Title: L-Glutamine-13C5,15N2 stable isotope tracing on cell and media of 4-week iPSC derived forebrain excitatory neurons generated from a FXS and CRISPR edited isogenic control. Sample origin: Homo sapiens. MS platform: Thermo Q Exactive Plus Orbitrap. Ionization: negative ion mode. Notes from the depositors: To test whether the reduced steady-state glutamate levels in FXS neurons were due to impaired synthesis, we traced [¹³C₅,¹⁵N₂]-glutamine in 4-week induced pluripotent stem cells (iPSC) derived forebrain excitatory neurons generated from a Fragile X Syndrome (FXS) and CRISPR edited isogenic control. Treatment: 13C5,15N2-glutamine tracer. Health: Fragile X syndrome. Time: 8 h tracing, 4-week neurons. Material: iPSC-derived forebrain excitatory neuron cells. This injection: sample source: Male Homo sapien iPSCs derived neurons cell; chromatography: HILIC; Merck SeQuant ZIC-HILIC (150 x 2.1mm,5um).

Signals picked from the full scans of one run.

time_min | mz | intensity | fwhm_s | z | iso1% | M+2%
9.77 | 263.098 | 4.4e5 | 17 | 1 | 13 | -
9.82 | 135.029 | 3.9e5 | 22 | - | - | -
9.82 | 152.985 | 1.2e5 | 10 | - | - | -
9.84 | 251.097 | 1.9e5 | 18 | - | - | -
9.87 | 267.108 | 9.6e4 | 14 | - | - | -
9.87 | 241.980 | 1.0e5 | 10 | - | - | -
9.91 | 83.024 | 5.4e5 | 13 | - | - | -
9.91 | 215.115 | 3.4e5 | 13 | - | - | -
9.91 | 357.140 | 2.1e5 | 12 | 1 | 17 | -
9.91 | 173.104 | 1.9e5 | 17 | - | - | -
9.94 | 245.126 | 2.2e5 | 15 | 1 | 14 | -
9.94 | 131.081 | 9.9e4 | 16 | - | - | -
9.99 | 75.007 | 4.3e5 | 32 | - | - | -
9.99 | 80.964 | 4.1e5 | 9 | - | - | -
9.99 | 145.051 | 4.1e5 | 9 | - | - | -
9.99 | 91.029 | 3.4e5 | 14 | - | - | -
9.99 | 263.162 | 3.1e5 | 10 | 1 | 10 | -
9.99 | 136.051 | 1.8e5 | 23 | - | - | -
9.99 | 293.136 | 1.0e5 | 23 | - | - | -
9.99 | 172.062 | 1.0e5 | 7 | - | - | -
9.99 | 133.040 | 9.5e4 | 6 | - | - | -
10.01 | 329.133 | 3.0e5 | 13 | - | - | -
10.01 | 637.293 | 1.2e5 | 10 | 1 | 29 | 7
10.03 | 615.311 | 2.0e5 | 10 | 1 | 27 | 6
10.03 | 370.147 | 1.1e5 | 12 | 1 | 17 | -
10.06 | 217.119 | 6.3e5 | 16 | 1 | 10 | -
10.09 | 239.101 | 1.9e5 | 16 | 1 | 13 | -
10.11 | 174.954 | 1.6e5 | 113 | - | - | -
10.13 | 221.154 | 1.1e5 | 153 | 1 | 20 | -
10.15 | 80.964 | 3.8e5 | 7 | - | - | -
10.18 | 173.957 | 2.5e5 | 110 | - | - | -
10.20 | 76.969 | 8.0e5 | 20 | - | - | -
10.20 | 425.082 | 1.4e5 | 10 | - | - | -
10.25 | 219.562 | 5.8e5 | 12 | 2 | 20 | -
10.25 | 80.964 | 4.0e5 | 6 | - | - | -
10.27 | 462.116 | 1.5e5 | 10 | 1 | 17 | 4
10.30 | 83.024 | 6.9e5 | 17 | - | - | -
10.30 | 115.075 | 4.4e5 | 12 | - | - | -
10.30 | 136.051 | 2.3e5 | 13 | - | - | -
10.30 | 90.970 | 2.1e5 | 136 | - | - | -
10.30 | 157.051 | 1.8e5 | 16 | - | - | -
10.30 | 108.019 | 1.4e5 | 12 | - | - | -
10.30 | 149.046 | 8.9e4 | 12 | - | - | -
10.37 | 154.946 | 7.1e5 | 25 | - | - | -
10.37 | 228.932 | 1.3e5 | 29 | - | - | -
10.37 | 474.195 | 1.1e5 | 26 | - | - | -
10.40 | 121.028 | 3.2e5 | 29 | - | - | -
10.40 | 168.980 | 1.7e5 | 13 | - | - | -
10.42 | 180.957 | 1.8e5 | 29 | - | - | -
10.44 | 208.934 | 1.2e5 | 29 | - | - | -
10.47 | 88.987 | 3.1e5 | 4 | - | - | -
10.49 | 76.969 | 7.6e5 | 12 | - | - | -
10.52 | 96.968 | 2.1e5 | 71 | - | - | -
10.54 | 107.035 | 6.9e5 | 9 | - | - | -
10.54 | 83.024 | 5.3e5 | 10 | - | - | -
10.54 | 114.018 | 1.0e5 | 62 | - | - | -
10.55 | 312.008 | 4.2e5 | 17 | - | - | -
10.55 | 282.994 | 1.2e5 | 15 | - | - | -
10.56 | 287.954 | 4.9e5 | 10 | - | - | -
10.56 | 209.976 | 2.7e5 | 12 | - | - | -
10.56 | 289.949 | 2.3e5 | 10 | 1 | 23 | -
10.56 | 150.962 | 1.3e5 | 10 | - | - | -
10.56 | 138.987 | 1.2e5 | 13 | - | - | -
10.59 | 110.969 | 2.9e5 | 10 | - | - | -
10.59 | 366.927 | 2.1e5 | 10 | 1 | 21 | 9
10.59 | 116.927 | 1.5e5 | 35 | - | - | -
10.59 | 290.947 | 1.5e5 | 10 | - | - | -
10.59 | 89.990 | 1.4e5 | 12 | - | - | -
10.59 | 194.905 | 9.5e4 | 38 | - | - | -
10.61 | 200.965 | 3.3e5 | 9 | - | - | -
10.61 | 138.970 | 3.0e5 | 7 | - | - | -
10.61 | 128.967 | 1.1e5 | 12 | - | - | -
10.61 | 340.931 | 9.1e4 | 8 | 1 | 15 | 15
10.62 | 270.939 | 2.6e5 | 13 | - | - | -
10.64 | 262.954 | 1.4e5 | 9 | - | - | -
10.64 | 198.954 | 1.2e5 | 15 | - | - | -
10.66 | 208.937 | 1.3e5 | 9 | - | - | -
10.69 | 76.969 | 6.8e5 | 7 | - | - | -
10.69 | 390.982 | 4.9e5 | 5 | 1 | 17 | 7
10.69 | 118.997 | 1.8e5 | 23 | - | - | -
10.69 | 389.986 | 1.4e5 | 4 | - | - | -
10.69 | 147.029 | 1.3e5 | 29 | - | - | -
10.71 | 118.941 | 5.7e5 | 9 | - | - | -
10.71 | 83.024 | 4.8e5 | 7 | - | - | -
10.71 | 75.007 | 3.5e5 | 6 | - | - | -
10.71 | 79.956 | 1.0e5 | 6 | - | - | -
10.71 | 260.873 | 9.2e4 | 6 | - | - | -
10.73 | 91.021 | 2.7e5 | 198 | - | - | -
10.73 | 91.039 | 2.5e5 | 381 | - | - | -
10.73 | 96.951 | 1.4e5 | 4 | - | - | -
10.76 | 115.075 | 4.9e5 | 17 | - | - | -
10.76 | 129.055 | 3.5e5 | 93 | - | - | -
10.76 | 91.029 | 3.4e5 | 9 | - | - | -
10.76 | 87.044 | 3.3e5 | 35 | - | - | -
10.76 | 74.023 | 3.2e5 | 49 | - | - | -
10.76 | 129.018 | 1.7e5 | 32 | - | - | -
10.76 | 336.859 | 4.4e5 | 12 | 1 | 1 | 14
10.78 | 97.958 | 3.3e5 | 12 | - | - | -
10.78 | 145.051 | 3.1e5 | 12 | - | - | -
10.78 | 314.865 | 2.3e5 | 9 | - | - | -
